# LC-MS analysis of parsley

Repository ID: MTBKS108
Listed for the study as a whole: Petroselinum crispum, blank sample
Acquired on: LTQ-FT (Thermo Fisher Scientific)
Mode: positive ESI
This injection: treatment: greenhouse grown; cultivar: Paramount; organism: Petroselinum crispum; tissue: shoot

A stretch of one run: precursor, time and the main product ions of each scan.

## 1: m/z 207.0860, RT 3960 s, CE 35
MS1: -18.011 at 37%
192.1034=52;191.0020=23;189.0472=999;179.1115=87;177.1349=66;176.0432=143;165.0380=50;162.9238=21;160.9966=52;150.9683=955;149.0500=45;146.9368=258;145.1021=340;132.9629=445;128.8394=205;123.0090=36;119.0722=23;110.9914=63;107.0661=30;89.0329=193;82.9174=25;68.9203=60

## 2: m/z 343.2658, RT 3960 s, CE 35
325.2304=999;307.2303=41;240.2768=27

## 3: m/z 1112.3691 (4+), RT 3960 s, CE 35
1575.6692=43;1519.2787=387;1518.5363=999;1409.8165=56;1408.5367=38;1364.3748=35;1363.6655=85;1295.5530=29;1177.8451=39;1012.7844=170;998.4426=35;860.2950=44;859.5055=38;809.7727=62;705.8328=67;704.9562=410;696.1436=96;691.9003=34;655.9224=28;648.4168=184;640.6874=30;639.4641=45

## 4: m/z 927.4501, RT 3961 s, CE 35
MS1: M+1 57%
891.4871=40;873.5222=32;765.3043=999;747.3475=84;676.4460=152;644.4072=63

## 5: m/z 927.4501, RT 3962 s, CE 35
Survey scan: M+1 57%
910.3829=47;892.3822=71;874.2850=44;839.5297=24;808.3677=26;790.4603=52;789.5402=28;766.4532=999;765.7530=547;748.2491=107;677.3998=214;676.4245=49;645.3920=76;644.3365=28

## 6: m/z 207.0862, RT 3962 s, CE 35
192.1310=34;190.9726=32;189.0691=999;179.0656=49;176.9476=45;176.0603=155;175.1234=26;164.9827=60;161.0271=21;151.0379=940;149.0472=35;146.9507=204;145.0157=258;137.0361=21;132.9357=483;128.9213=286;123.0215=32;119.0661=32;110.9994=88;88.9470=182;82.9994=45;68.9572=60

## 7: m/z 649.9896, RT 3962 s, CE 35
631.3322=566;617.2930=301;613.3415=181;604.2557=151;577.7687=162;559.3402=244;557.4479=245;548.8370=112;524.4271=117;519.1321=169;504.1764=152;500.2273=137;475.9357=296;475.0457=118;471.3085=143;448.0506=166;433.2417=294;368.3516=125;314.3124=238;305.0628=128;272.0964=143;271.1552=999

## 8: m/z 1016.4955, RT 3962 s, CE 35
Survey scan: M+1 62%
998.3595=197;980.3088=58;941.2603=85;887.2943=221;869.3219=83;854.2299=999;851.0374=46;836.3068=184;818.4902=59;784.3806=30;725.3472=179;707.2964=235;689.4272=86;639.3362=22;622.3795=37;529.3323=58;511.4979=30;493.3973=48;461.3020=49;369.2503=37;308.1574=383;291.0299=28

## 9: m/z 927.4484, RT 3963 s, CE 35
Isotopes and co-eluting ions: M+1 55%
909.4191=20;891.4345=41;873.4093=48;789.1678=21;765.2817=999;747.3025=79;730.2587=23;676.3807=150;644.3626=66

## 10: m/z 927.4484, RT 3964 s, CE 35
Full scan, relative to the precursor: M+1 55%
892.4263=61;874.4901=59;856.2421=20;839.3537=24;808.1537=25;790.3992=22;766.3134=999;765.2618=215;748.3774=96;677.3436=149;676.3802=62;645.4481=62

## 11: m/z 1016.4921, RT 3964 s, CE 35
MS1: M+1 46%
998.3174=496;941.5439=157;923.6727=55;887.1926=227;854.2676=999;851.3396=50;836.3759=340;818.4874=102;796.9558=34;779.4392=81;725.3887=170;707.4828=219;689.5547=127;670.1104=36;640.5704=64;622.2394=36;529.4435=187;461.4518=57;358.1498=94;340.2668=42;308.1221=536;303.3464=42

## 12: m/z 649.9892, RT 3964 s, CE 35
632.3571=303;631.3718=999;614.6204=101;613.2343=238;609.3527=223;602.6340=192;591.3293=185;588.1591=197;573.0655=178;487.1035=200;451.3397=135;443.5420=113;439.3092=184;425.3936=263;419.3623=192;398.1961=130;379.3261=113;341.2595=356;325.0521=105;271.9998=146;270.9879=755;251.1066=168

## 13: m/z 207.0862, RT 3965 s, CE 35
198.2016=25;192.0665=39;191.0314=27;189.0255=977;178.9337=72;177.0612=48;176.1280=148;171.0668=33;165.0943=41;162.9385=32;161.0657=51;150.9540=999;149.1800=64;146.9689=278;144.9819=354;136.9556=26;133.0360=507;128.9547=302;123.0264=34;110.9825=102;88.9537=192;68.9622=70

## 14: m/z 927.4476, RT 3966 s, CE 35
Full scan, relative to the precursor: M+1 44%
892.4175=39;874.4628=64;856.3092=25;808.3359=25;790.3437=26;766.3391=999;765.5346=263;748.3262=97;677.3332=142;676.3303=52;645.3565=67

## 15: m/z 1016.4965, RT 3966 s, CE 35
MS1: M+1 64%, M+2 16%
998.3140=225;980.4515=43;962.0957=27;941.2888=64;898.9512=30;887.4003=266;854.2848=999;851.3141=74;836.3210=287;818.4385=73;801.3474=29;768.3795=32;725.3360=130;707.3848=143;689.3610=119;673.4907=48;586.4407=31;529.6188=66;511.2344=35;461.4607=164;340.9009=55;308.0432=599

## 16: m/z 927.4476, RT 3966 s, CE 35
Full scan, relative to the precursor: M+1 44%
910.9787=48;893.3569=51;875.4332=72;857.4177=23;809.4785=23;791.3122=47;767.3736=999;766.4719=336;765.3303=92;749.4360=98;678.4938=128;677.7831=56;676.1111=22;646.4617=47;645.4271=39;644.3682=37

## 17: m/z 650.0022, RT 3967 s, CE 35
632.1414=353;631.2632=999;614.3765=398;606.2806=101;605.5424=199;591.5051=171;588.0515=210;578.3417=122;563.7391=147;559.6631=106;535.0947=140;518.9195=150;515.3839=154;488.4216=255;464.1231=98;414.9231=119;375.0950=217;366.4154=130;342.1688=109;329.1813=209;271.8653=169;271.0957=520

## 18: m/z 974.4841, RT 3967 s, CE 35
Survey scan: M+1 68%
956.3664=73;899.3903=38;845.2586=74;827.5185=72;826.8686=21;812.3781=999;794.4864=109;776.4684=23;737.2621=40;683.3055=185;665.3399=500;647.4962=69;562.3380=36;487.4083=30

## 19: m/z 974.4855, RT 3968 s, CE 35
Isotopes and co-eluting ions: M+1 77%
956.4736=52;899.3593=25;845.2892=67;827.2852=96;812.3928=999;794.3738=103;683.3977=152;665.4219=482;647.4911=37

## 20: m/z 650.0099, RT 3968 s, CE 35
641.3777=115;632.3265=183;631.1502=999;625.0732=84;617.4238=170;602.5616=279;595.8543=168;594.3939=174;589.1846=85;575.2508=170;532.3405=88;524.0474=96;516.2910=105;503.4071=167;460.1107=93;457.1259=80;430.1644=108;427.1738=81;415.0944=87;401.2374=87;378.7693=113;271.1268=250

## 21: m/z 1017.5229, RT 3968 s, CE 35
999.2468=383;981.4614=153;970.4902=71;941.7565=100;897.7305=65;888.8019=85;888.1506=169;855.4188=999;854.3208=103;837.3696=368;836.0786=150;819.5488=103;780.3881=64;726.3713=141;725.4189=71;708.2935=124;707.2163=117;530.6263=102;529.9528=71;461.4675=91;359.4295=120;308.1066=529

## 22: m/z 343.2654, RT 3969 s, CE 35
325.2191=999;307.3705=47;240.2968=27

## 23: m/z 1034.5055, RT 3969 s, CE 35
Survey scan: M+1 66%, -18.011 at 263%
1016.2949=999;998.4382=538;980.5659=90;978.7771=26;874.0042=170;872.5095=126;851.4436=26;836.1592=193;808.5380=87;790.1759=123;752.7480=103;743.4901=23;694.0291=106;571.4720=39;529.6411=39

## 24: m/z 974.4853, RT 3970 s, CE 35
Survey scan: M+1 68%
956.3632=57;845.3786=76;827.3707=73;812.3360=999;794.4681=119;776.4286=26;683.3620=150;665.4642=429;647.5573=51;562.3474=32;487.3514=34

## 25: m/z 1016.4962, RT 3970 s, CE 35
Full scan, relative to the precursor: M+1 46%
999.4031=584;981.4281=152;942.3169=197;888.3158=382;870.2610=124;855.3884=999;854.1973=353;837.4186=279;819.3948=111;769.1694=74;767.8679=94;762.5720=107;726.3879=266;725.3724=148;708.3097=168;690.5661=88;689.1476=77;530.5906=154;462.3162=161;461.3000=101;309.2058=230;308.1258=527

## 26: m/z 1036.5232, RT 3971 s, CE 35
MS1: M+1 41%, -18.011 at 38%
1018.3362=999;1000.6466=224;999.9985=437;982.4192=66;977.6071=33;973.9480=34;932.4524=43;889.4854=24;872.3337=31;856.1046=22;838.4037=127;786.2990=27;725.2733=26

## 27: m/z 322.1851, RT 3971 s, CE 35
313.2835=78;305.2071=156;304.0797=999;295.1952=37;276.1377=218;256.9872=92;250.1115=87;249.1669=74;247.9221=45;241.0218=63;232.0219=40;209.9798=47;198.0816=45;163.1265=78;156.9862=44;149.9338=39;145.8983=41;124.9496=40;115.0325=57;111.0516=121;98.9719=52;97.0366=40

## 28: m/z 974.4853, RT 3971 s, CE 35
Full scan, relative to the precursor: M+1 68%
957.2126=51;846.3998=62;828.5795=44;827.8007=31;813.3073=999;812.2560=165;795.5103=97;794.7299=36;776.1049=22;738.3865=25;684.4039=125;683.3758=42;666.4949=367;665.3848=118;648.3942=31

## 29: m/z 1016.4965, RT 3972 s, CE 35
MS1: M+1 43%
999.3839=409;981.4424=69;942.4313=70;931.4229=45;888.5747=146;887.9241=61;855.4070=999;854.4969=266;837.2870=269;836.3027=55;819.4185=135;818.2173=66;726.3823=249;725.4742=117;708.5228=147;707.3816=116;690.3568=100;604.7407=44;530.3365=134;529.4952=48;309.1486=122;308.2267=375

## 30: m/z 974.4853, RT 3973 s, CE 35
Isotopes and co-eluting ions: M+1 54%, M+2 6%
957.3049=91;900.5048=64;846.4344=60;845.3419=21;828.3235=73;813.3528=999;812.4388=185;795.4955=91;794.5599=45;777.4608=22;738.3211=31;725.3973=33;684.3904=163;683.3173=60;666.5218=507;665.4603=181;648.4251=51;488.2848=26
